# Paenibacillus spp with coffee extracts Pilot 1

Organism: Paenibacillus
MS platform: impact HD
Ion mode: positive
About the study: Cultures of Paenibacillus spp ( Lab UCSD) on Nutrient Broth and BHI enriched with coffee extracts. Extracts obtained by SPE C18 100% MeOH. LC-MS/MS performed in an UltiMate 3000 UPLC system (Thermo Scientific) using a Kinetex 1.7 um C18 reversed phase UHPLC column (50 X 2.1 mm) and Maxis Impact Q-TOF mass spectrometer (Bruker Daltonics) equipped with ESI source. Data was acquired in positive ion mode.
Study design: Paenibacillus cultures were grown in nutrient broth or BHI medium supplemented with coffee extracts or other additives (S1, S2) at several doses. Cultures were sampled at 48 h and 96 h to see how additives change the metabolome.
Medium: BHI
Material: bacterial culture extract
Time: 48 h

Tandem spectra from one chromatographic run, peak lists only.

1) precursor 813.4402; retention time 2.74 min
312.180: 100
528.300: 91
597.323: 56
217.099: 56
318.154: 49
211.124: 41
183.126: 29
529.303: 26
294.168: 22
813.439: 20

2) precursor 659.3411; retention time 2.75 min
245.097: 100
217.114: 23
489.230: 14
246.100: 13
268.150: 9
392.174: 6
70.026: 5
490.233: 4
171.089: 4
387.231: 4

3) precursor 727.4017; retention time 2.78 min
514.284: 100
284.110: 95
397.201: 48
245.098: 36
515.287: 32
369.204: 27
155.055: 26
186.101: 17
315.154: 15
285.113: 15

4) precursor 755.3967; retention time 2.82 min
229.136: 100
440.244: 71
212.083: 68
244.112: 32
230.095: 24
441.247: 19
184.085: 12
230.139: 12
343.187: 9
213.085: 8

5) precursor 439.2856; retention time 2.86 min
183.126: 100
211.124: 77
116.039: 18
70.026: 16
229.136: 16
184.130: 13
86.061: 12
212.127: 11
324.216: 8
326.196: 7

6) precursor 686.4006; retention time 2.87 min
686.400: 100
428.208: 22
229.136: 17
573.314: 14
669.373: 14
226.100: 12
331.150: 11
230.095: 9
120.050: 8
269.092: 8

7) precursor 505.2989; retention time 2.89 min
229.136: 100
136.047: 39
230.139: 15
249.143: 14
70.026: 13
183.126: 7
86.061: 7
137.051: 4
250.146: 2
129.073: 2

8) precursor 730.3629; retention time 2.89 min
244.149: 100
730.362: 81
217.114: 27
340.122: 20
226.136: 16
488.283: 14
245.152: 14
147.086: 12
70.026: 9
129.073: 8

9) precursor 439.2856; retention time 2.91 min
183.126: 100
211.124: 73
116.040: 21
70.026: 19
86.060: 16
229.136: 16
184.130: 14
212.127: 11
185.142: 7
324.217: 6

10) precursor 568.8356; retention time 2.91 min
230.095: 100
468.241: 26
226.100: 23
213.067: 15
231.083: 14
339.193: 14
129.073: 9
70.026: 9
469.239: 9
133.032: 6

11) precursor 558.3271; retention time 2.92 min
263.124: 100
360.182: 84
361.185: 23
264.127: 19
70.026: 8
171.125: 8
126.025: 5
195.091: 5
136.047: 5
199.123: 4

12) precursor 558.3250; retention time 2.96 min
263.124: 100
360.182: 81
136.047: 22
361.186: 22
264.127: 19
217.114: 13
337.213: 13
70.026: 11
244.149: 10
155.056: 9

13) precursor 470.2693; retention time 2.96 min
229.136: 100
217.114: 19
70.026: 15
230.140: 12
155.056: 10
410.244: 7
245.112: 7
127.057: 6
342.192: 6
183.127: 5

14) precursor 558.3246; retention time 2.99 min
263.124: 100
360.182: 83
361.185: 21
264.127: 18
136.047: 13
70.026: 11
171.125: 8
217.114: 7
337.213: 6
155.056: 6

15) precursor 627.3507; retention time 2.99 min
229.136: 100
383.221: 97
286.162: 45
155.056: 30
217.114: 26
384.224: 22
245.111: 19
230.140: 14
627.351: 14
530.295: 9

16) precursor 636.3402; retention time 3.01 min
233.110: 100
261.107: 61
376.178: 25
279.120: 18
120.050: 16
234.114: 16
233.148: 12
262.111: 12
261.144: 11
116.039: 11

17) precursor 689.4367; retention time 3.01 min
229.136: 100
251.134: 50
223.137: 40
689.436: 26
439.285: 21
364.177: 21
428.207: 18
110.039: 16
461.282: 15
211.124: 14

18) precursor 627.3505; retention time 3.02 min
229.136: 100
383.220: 91
286.162: 45
155.055: 31
217.114: 28
384.223: 21
245.111: 20
230.140: 14
627.350: 13
302.157: 12

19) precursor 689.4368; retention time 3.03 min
229.137: 100
251.134: 47
223.137: 38
364.177: 31
428.208: 29
689.437: 24
439.286: 20
110.039: 17
211.124: 16
183.126: 16

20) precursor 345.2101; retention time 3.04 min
110.039: 100
251.134: 95
223.137: 94
178.111: 41
229.136: 27
70.026: 26
116.040: 16
166.036: 15
252.137: 14
234.106: 13

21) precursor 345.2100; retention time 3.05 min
251.134: 100
223.136: 92
110.039: 92
178.111: 37
229.136: 27
70.026: 24
166.036: 18
116.039: 17
224.139: 13
252.137: 12

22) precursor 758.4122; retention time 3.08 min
344.172: 100
227.084: 31
588.302: 28
217.114: 21
345.174: 19
245.111: 14
589.303: 14
199.087: 11
268.151: 10
229.100: 7

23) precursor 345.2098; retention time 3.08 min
223.137: 100
110.039: 100
251.134: 85
178.111: 40
229.136: 29
70.026: 25
224.139: 13
252.137: 13
183.126: 11
138.038: 10

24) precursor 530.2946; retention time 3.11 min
229.136: 100
155.055: 33
230.139: 23
127.057: 22
70.026: 22
169.109: 12
86.061: 9
410.244: 7
183.126: 7
336.192: 6

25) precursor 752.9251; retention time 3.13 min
215.119: 100
340.151: 40
653.362: 39
453.241: 37
638.351: 26
226.100: 20
635.351: 18
654.365: 15
316.175: 14
636.341: 14

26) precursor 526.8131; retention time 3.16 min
229.136: 100
230.139: 14
70.026: 13
86.061: 9
441.757: 8
313.680: 8
183.126: 7
155.056: 7
169.109: 7
425.202: 6

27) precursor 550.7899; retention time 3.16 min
230.095: 100
337.213: 40
365.209: 26
136.048: 23
183.126: 19
235.126: 18
155.056: 17
217.114: 16
213.067: 16
252.118: 13

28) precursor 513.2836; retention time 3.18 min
245.097: 100
455.261: 33
342.171: 31
171.125: 31
472.288: 16
217.114: 16
120.050: 16
427.265: 15
246.101: 14
70.026: 12

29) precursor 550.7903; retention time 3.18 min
230.095: 100
337.213: 38
365.209: 27
136.048: 23
183.127: 18
235.126: 18
155.056: 16
217.114: 16
213.067: 15
252.118: 13

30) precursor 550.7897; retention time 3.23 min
230.095: 100
337.213: 42
136.047: 32
365.209: 28
183.127: 26
155.056: 21
235.126: 21
217.114: 19
70.026: 18
229.136: 17

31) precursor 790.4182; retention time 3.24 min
383.221: 100
790.418: 76
229.137: 69
286.163: 31
261.108: 22
384.224: 22
233.111: 19
530.295: 16
155.056: 15
120.050: 11

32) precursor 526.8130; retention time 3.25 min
229.136: 100
130.036: 19
70.026: 14
230.140: 14
86.060: 13
183.126: 11
300.158: 11
155.056: 9
263.124: 8
169.109: 7

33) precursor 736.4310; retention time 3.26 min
213.103: 100
245.111: 29
360.182: 28
217.114: 16
214.107: 13
116.039: 11
523.253: 8
263.123: 8
229.136: 7
439.285: 7

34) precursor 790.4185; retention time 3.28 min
383.221: 100
229.137: 85
790.419: 69
286.162: 28
261.108: 22
384.225: 21
233.111: 17
155.056: 16
530.295: 15
245.111: 12

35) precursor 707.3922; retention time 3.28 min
186.101: 100
600.834: 38
211.124: 33
116.040: 29
229.136: 28
214.099: 28
601.335: 26
183.126: 25
543.301: 25
284.111: 20

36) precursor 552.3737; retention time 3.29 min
229.136: 100
211.124: 49
183.127: 40
230.139: 14
70.026: 12
324.216: 9
86.060: 8
212.127: 7
552.373: 6
184.130: 5

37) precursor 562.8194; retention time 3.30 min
344.172: 100
455.261: 84
171.125: 82
227.084: 82
199.087: 65
342.171: 62
472.288: 46
245.111: 39
229.100: 32
427.265: 31

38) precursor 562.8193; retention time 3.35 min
344.171: 100
455.260: 86
171.125: 86
227.084: 84
199.087: 66
342.171: 65
472.288: 47
245.109: 44
229.100: 34
427.265: 34

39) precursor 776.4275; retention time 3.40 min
245.096: 100
583.323: 35
725.421: 27
230.095: 16
707.410: 15
296.184: 14
584.326: 13
246.099: 13
726.425: 11
331.150: 11

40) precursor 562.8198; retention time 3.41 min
244.112: 100
227.084: 71
344.171: 71
229.136: 66
171.125: 59
245.111: 56
199.086: 50
455.260: 49
211.124: 48
230.095: 47

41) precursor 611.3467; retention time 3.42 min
245.096: 100
296.183: 23
583.323: 19
197.107: 19
246.099: 14
342.171: 14
455.260: 13
395.257: 11
169.109: 10
584.326: 8

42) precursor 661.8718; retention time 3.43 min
245.096: 100
244.112: 38
341.171: 33
229.136: 24
583.322: 22
397.237: 18
496.310: 18
342.172: 16
298.163: 14
246.100: 12

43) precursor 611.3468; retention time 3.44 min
245.096: 100
296.184: 22
197.107: 21
583.323: 20
201.102: 15
342.171: 14
246.099: 13
455.260: 13
169.109: 12
70.026: 11

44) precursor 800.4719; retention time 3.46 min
362.173: 100
475.262: 68
211.124: 44
800.470: 38
261.107: 37
376.178: 36
229.136: 35
183.126: 30
447.266: 27
233.110: 26

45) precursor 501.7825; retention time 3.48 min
229.136: 100
185.142: 51
383.220: 42
136.047: 36
217.114: 36
245.111: 29
155.056: 28
213.140: 27
286.162: 26
70.026: 18

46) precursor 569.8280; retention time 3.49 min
229.136: 100
245.098: 41
70.026: 37
230.095: 33
211.125: 29
183.126: 27
120.050: 24
244.112: 22
86.060: 21
226.100: 19

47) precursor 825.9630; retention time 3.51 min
344.171: 100
725.422: 47
583.323: 46
227.084: 32
707.412: 25
230.095: 22
726.425: 19
296.184: 19
345.175: 18
626.351: 17

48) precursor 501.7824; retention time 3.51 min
229.136: 100
185.142: 44
383.221: 35
217.114: 34
136.047: 33
245.111: 26
155.056: 24
213.140: 23
286.162: 23
70.026: 21

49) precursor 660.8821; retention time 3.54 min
344.171: 100
227.084: 53
296.184: 39
583.323: 37
197.107: 30
199.087: 30
229.100: 20
342.171: 19
345.174: 19
395.258: 19

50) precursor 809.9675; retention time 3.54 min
360.182: 100
263.123: 27
361.185: 23
638.352: 6
264.127: 5
200.118: 4
459.255: 3
362.188: 3
308.184: 3
228.116: 3

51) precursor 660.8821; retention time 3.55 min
344.171: 100
227.084: 56
296.184: 43
583.323: 37
197.107: 32
199.087: 31
342.171: 22
229.099: 20
395.258: 20
455.260: 19

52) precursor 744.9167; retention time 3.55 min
229.136: 100
169.109: 65
437.197: 60
338.124: 44
409.201: 42
197.107: 17
550.284: 15
438.200: 14
230.139: 13
70.026: 11

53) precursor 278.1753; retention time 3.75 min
191.064: 100
218.089: 66
117.039: 61
233.114: 60
205.080: 55
105.037: 50
91.019: 45
155.060: 36
179.062: 35
204.072: 33

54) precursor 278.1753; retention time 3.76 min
191.063: 100
218.089: 63
233.114: 58
117.039: 57
205.080: 50
105.037: 50
91.019: 47
203.064: 37
179.062: 36
155.059: 35

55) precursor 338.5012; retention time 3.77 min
110.039: 100
244.148: 48
129.073: 31
147.086: 27
84.045: 20
70.026: 20
120.050: 18
130.057: 18
217.114: 18
226.136: 14

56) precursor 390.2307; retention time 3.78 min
188.121: 100
132.052: 75
120.050: 47
110.039: 46
129.072: 36
277.139: 33
231.131: 28
245.147: 26
70.026: 23
174.103: 23

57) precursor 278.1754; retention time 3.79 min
191.063: 100
218.089: 60
117.039: 59
233.114: 56
205.080: 52
105.037: 49
91.019: 47
179.061: 36
155.060: 33
203.064: 31

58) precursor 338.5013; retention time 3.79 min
110.039: 100
244.148: 51
147.086: 32
129.074: 31
70.026: 24
84.044: 21
120.050: 20
130.058: 17
217.114: 17
266.146: 16

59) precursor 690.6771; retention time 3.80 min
428.208: 100
331.149: 36
120.050: 33
229.136: 30
323.159: 26
269.091: 24
245.099: 23
226.101: 22
429.210: 22
673.342: 21

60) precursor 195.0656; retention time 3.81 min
138.038: 100
110.039: 32
195.066: 32
123.012: 14
83.024: 9
139.041: 8
70.026: 5
124.083: 4
91.019: 3
109.007: 3

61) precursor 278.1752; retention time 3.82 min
191.063: 100
117.039: 65
218.089: 62
233.114: 57
91.019: 54
105.037: 53
205.080: 51
203.065: 38
204.072: 37
155.059: 36

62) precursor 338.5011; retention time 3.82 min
110.039: 100
244.148: 48
129.073: 28
147.086: 24
84.044: 21
70.026: 20
130.057: 18
120.050: 18
217.114: 13
266.146: 9

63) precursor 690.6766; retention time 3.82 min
428.208: 100
331.150: 40
229.136: 34
120.050: 32
226.100: 26
323.159: 25
429.211: 25
269.090: 25
363.174: 19
395.220: 18

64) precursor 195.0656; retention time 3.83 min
138.038: 100
195.066: 32
110.039: 29
123.012: 18
83.023: 8
139.041: 6
154.048: 5
98.025: 4
70.027: 4
109.007: 3

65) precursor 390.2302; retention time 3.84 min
188.121: 100
132.052: 63
277.140: 37
120.050: 32
231.131: 20
189.125: 18
245.147: 15
110.039: 9
130.036: 8
278.143: 7

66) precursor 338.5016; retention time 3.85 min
110.039: 100
244.148: 51
129.073: 33
147.085: 28
70.026: 22
84.045: 20
130.057: 17
217.113: 17
120.050: 16
266.145: 13

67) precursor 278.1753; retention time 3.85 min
205.055: 100
191.063: 91
117.039: 66
218.089: 57
205.080: 56
233.053: 51
233.114: 49
105.037: 41
179.062: 36
91.019: 35

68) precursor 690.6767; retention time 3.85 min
428.208: 100
331.150: 46
323.159: 29
429.209: 28
120.050: 27
226.100: 25
229.136: 25
269.091: 22
673.343: 22
195.092: 19

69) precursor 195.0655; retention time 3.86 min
138.038: 100
110.040: 35
195.065: 28
123.012: 13
83.024: 6
70.026: 6
139.041: 5
154.047: 5
109.008: 4
98.025: 3

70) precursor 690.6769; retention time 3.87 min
428.207: 100
331.150: 42
229.136: 29
226.100: 24
120.050: 24
429.210: 24
323.160: 22
269.091: 20
673.342: 16
278.137: 15

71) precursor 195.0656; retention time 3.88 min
138.038: 100
195.066: 31
110.039: 29
123.013: 13
83.024: 9
139.040: 4
109.007: 4
124.081: 3
70.026: 3
154.046: 3

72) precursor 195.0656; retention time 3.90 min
138.038: 100
110.039: 30
195.066: 22
123.012: 12
83.023: 8
109.008: 5
139.039: 5
70.027: 5
98.026: 3
154.046: 2

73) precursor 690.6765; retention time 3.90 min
428.208: 100
331.150: 44
120.050: 25
323.159: 25
226.100: 24
429.210: 22
229.136: 21
673.343: 20
269.092: 19
212.119: 17

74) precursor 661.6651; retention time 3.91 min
341.171: 100
244.112: 79
120.050: 22
342.174: 19
278.135: 16
269.091: 15
147.049: 14
296.147: 13
245.112: 13
395.221: 12

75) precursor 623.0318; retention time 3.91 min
540.004: 100
623.032: 96
477.985: 39
558.015: 34
455.982: 22
393.962: 22
475.989: 22
415.965: 15
413.970: 15
331.943: 12

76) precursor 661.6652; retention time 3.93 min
341.171: 100
244.112: 72
120.050: 21
342.173: 20
269.092: 15
245.112: 15
147.050: 15
229.134: 13
278.136: 12
485.234: 11

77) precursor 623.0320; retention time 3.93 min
540.003: 100
623.031: 99
477.985: 40
558.015: 34
393.963: 23
475.989: 23
455.983: 19
413.970: 15
415.965: 15
331.942: 12

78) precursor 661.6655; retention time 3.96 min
341.171: 100
244.112: 76
342.173: 19
120.050: 18
147.049: 16
269.092: 15
245.110: 14
278.135: 13
485.235: 13
397.156: 11

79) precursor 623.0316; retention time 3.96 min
540.004: 100
623.032: 98
477.984: 39
558.014: 33
475.990: 25
393.962: 24
455.981: 19
273.120: 16
183.126: 15
413.970: 14

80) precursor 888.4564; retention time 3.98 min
383.220: 100
229.136: 54
359.150: 25
286.162: 22
384.223: 21
155.055: 9
230.140: 7
337.213: 6
506.225: 6
344.170: 5

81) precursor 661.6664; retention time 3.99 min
341.171: 100
244.112: 75
342.173: 24
120.051: 19
269.091: 16
245.112: 15
147.049: 14
278.137: 12
229.136: 12
296.148: 11

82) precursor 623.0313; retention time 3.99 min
540.003: 100
623.031: 96
477.985: 37
558.014: 31
393.962: 23
455.982: 21
475.990: 20
413.969: 15
331.943: 12
415.967: 12

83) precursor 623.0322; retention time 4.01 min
540.004: 100
623.032: 94
477.985: 39
558.014: 32
393.963: 23
475.989: 22
455.982: 21
413.970: 14
415.967: 13
331.942: 13

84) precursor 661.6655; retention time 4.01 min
341.171: 100
244.112: 64
342.174: 22
120.050: 19
147.050: 13
278.134: 12
269.091: 12
245.110: 12
380.163: 11
397.160: 11

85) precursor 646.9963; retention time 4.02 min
428.207: 100
331.149: 46
120.050: 39
419.711: 38
363.168: 35
266.109: 35
278.135: 34
323.160: 30
226.099: 29
429.211: 27

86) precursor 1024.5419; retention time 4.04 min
539.283: 100
392.210: 79
295.151: 72
652.370: 66
583.322: 55
245.096: 46
511.287: 38
540.286: 32
653.374: 25
314.174: 19

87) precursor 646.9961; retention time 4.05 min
428.207: 100
120.050: 47
331.149: 43
266.110: 36
363.168: 30
226.100: 30
419.712: 29
323.160: 26
355.251: 23
195.091: 23

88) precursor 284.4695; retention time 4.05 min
110.039: 100
211.099: 49
156.051: 33
235.101: 26
70.026: 15
228.126: 12
253.113: 11
207.103: 10
169.074: 9
111.044: 8

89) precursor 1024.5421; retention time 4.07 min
539.284: 100
392.210: 84
295.152: 81
652.371: 65
583.322: 59
245.096: 47
511.289: 44
540.287: 33
653.375: 27
827.432: 23

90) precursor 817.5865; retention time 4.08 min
355.253: 100
373.264: 70
356.257: 23
374.268: 20
337.242: 12
159.092: 7
391.275: 6
375.271: 4
229.135: 3
357.259: 3

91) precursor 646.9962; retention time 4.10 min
428.207: 100
120.050: 51
331.150: 49
644.362: 42
226.099: 32
266.110: 30
363.168: 30
278.135: 28
323.158: 28
419.712: 27

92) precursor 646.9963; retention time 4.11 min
428.207: 100
120.049: 50
331.151: 41
363.167: 36
226.099: 35
110.039: 33
266.108: 32
323.160: 32
429.210: 28
70.026: 28

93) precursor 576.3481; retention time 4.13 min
223.136: 100
183.126: 77
251.133: 74
211.124: 60
110.039: 59
326.196: 30
229.135: 26
116.039: 26
178.112: 20
70.026: 19

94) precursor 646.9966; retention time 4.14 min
428.207: 100
331.149: 47
120.050: 44
266.110: 27
363.169: 27
429.211: 26
226.100: 25
323.160: 25
278.134: 24
70.026: 24

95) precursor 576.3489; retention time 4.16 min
223.136: 100
183.126: 81
211.123: 80
251.133: 78
110.039: 70
326.195: 28
116.039: 24
178.110: 24
70.026: 23
120.050: 21

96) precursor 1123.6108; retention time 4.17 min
539.284: 100
652.371: 75
392.210: 71
295.152: 64
344.171: 64
583.322: 50
511.288: 37
540.286: 31
653.374: 29
780.432: 27

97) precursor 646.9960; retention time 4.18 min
428.207: 100
331.151: 46
120.050: 37
363.167: 34
323.158: 32
266.108: 31
70.026: 25
278.135: 25
429.211: 25
235.101: 24

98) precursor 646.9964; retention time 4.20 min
428.207: 100
120.050: 50
331.149: 46
266.109: 31
363.168: 30
323.160: 29
226.100: 29
419.713: 27
278.135: 25
110.039: 25

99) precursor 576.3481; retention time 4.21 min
223.136: 100
251.133: 79
211.124: 75
183.126: 74
110.039: 54
326.194: 34
178.111: 33
116.039: 28
70.026: 23
224.139: 20

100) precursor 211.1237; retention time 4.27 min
110.039: 100
70.026: 26
122.054: 23
154.048: 18
93.011: 17
138.100: 17
156.050: 17
98.027: 15
169.051: 14
211.124: 13
